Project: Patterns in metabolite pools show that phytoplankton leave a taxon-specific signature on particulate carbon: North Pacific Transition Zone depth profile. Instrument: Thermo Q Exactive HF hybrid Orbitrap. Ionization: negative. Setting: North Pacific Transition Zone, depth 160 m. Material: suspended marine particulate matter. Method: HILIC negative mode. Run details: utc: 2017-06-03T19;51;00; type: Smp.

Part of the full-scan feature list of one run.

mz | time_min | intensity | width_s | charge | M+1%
61.027 | 21.46 | 3.2e5 | 13 | - | -
118.903 | 21.48 | 9.2e4 | 21 | - | -
123.055 | 21.49 | 3.9e5 | 8 | - | -
124.051 | 21.49 | 3.6e5 | 13 | - | -
93.008 | 21.49 | 2.9e5 | 14 | - | -
187.062 | 21.49 | 2.4e5 | 5 | - | -
146.035 | 21.49 | 2.1e5 | 6 | - | -
189.078 | 21.49 | 2.1e5 | 11 | - | -
160.051 | 21.49 | 2.0e5 | 8 | - | -
138.066 | 21.49 | 1.5e5 | 19 | - | -
166.061 | 21.49 | 1.3e5 | 10 | - | -
171.067 | 21.51 | 3.1e5 | 5 | - | -
147.067 | 21.51 | 2.1e5 | 22 | - | -
137.035 | 21.51 | 2.0e5 | 6 | - | -
283.265 | 21.51 | 1.0e5 | 11 | - | -
150.030 | 21.51 | 9.3e4 | 9 | - | -
118.040 | 21.52 | 4.3e5 | 6 | - | -
130.040 | 21.52 | 3.7e5 | 6 | - | -
90.009 | 21.52 | 3.0e5 | 5 | - | -
119.024 | 21.52 | 2.5e5 | 5 | - | -
60.974 | 21.52 | 1.9e5 | 15 | - | -
83.993 | 21.52 | 1.3e5 | 5 | - | -
173.083 | 21.52 | 1.1e5 | 4 | - | -
208.949 | 21.52 | 7.6e4 | 10 | - | -
123.019 | 21.55 | 1.2e5 | 7 | - | -
72.008 | 21.55 | 1.2e5 | 8 | - | -
113.035 | 21.55 | 1.2e5 | 14 | - | -
96.008 | 21.55 | 1.1e5 | 26 | - | -
146.071 | 21.55 | 7.8e4 | 9 | - | -
61.017 | 21.57 | 4.2e5 | 40 | - | -
61.998 | 21.57 | 1.9e5 | 6 | - | -
311.898 | 21.57 | 1.2e5 | 13 | - | -
143.071 | 21.57 | 6.9e4 | 11 | - | -
212.835 | 21.58 | 1.2e5 | 4 | - | -
65.997 | 21.61 | 2.4e5 | 23 | - | -
91.039 | 21.61 | 1.0e5 | 7 | - | -
134.986 | 21.61 | 1.0e5 | 11 | - | -
60.974 | 21.63 | 2.2e5 | 6 | - | -
162.976 | 21.63 | 2.0e5 | 28 | - | -
149.962 | 21.63 | 1.5e5 | 12 | - | -
